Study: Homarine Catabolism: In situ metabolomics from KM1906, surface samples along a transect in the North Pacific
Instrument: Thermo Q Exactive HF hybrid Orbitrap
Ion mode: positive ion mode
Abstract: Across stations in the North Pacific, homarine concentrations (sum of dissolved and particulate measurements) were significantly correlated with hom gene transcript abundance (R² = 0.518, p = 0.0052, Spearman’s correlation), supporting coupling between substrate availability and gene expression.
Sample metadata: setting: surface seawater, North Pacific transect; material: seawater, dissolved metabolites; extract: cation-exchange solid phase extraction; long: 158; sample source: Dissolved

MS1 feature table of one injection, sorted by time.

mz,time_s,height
340.268,1225,1.9e4
373.947,1225,1.7e4
492.324,1225,1.7e4
392.960,1226,1.7e4
124.043,1227,1.9e4
240.142,1227,1.8e4
216.159,1227,1.6e4
120.024,1227,1.4e4
353.906,1228,1.8e4
356.280,1228,1.4e4
106.972,1229,2.8e4
482.837,1230,2.2e4
211.062,1230,1.6e4
358.877,1230,1.5e4
104.107,1230,1.5e4
150.027,1231,3.2e4
228.105,1231,1.9e4
473.897,1231,1.6e4
416.373,1231,1.5e4
224.100,1231,1.5e4
178.123,1232,1.9e4
318.900,1233,2.1e4
93.070,1234,2.1e4
552.871,1234,1.9e4
172.133,1234,1.8e4
229.199,1234,1.5e4
147.080,1234,1.5e4
279.159,1235,6.1e4
398.913,1235,1.8e4
208.127,1235,1.6e4
440.906,1236,1.7e4
117.066,1237,1.6e4
159.149,1237,1.6e4
506.852,1237,1.9e4
227.259,1237,1.6e4
210.930,1237,1.6e4
380.859,1237,1.4e4
77.039,1238,5.4e4
89.060,1238,1.9e4
462.147,1238,1.9e4
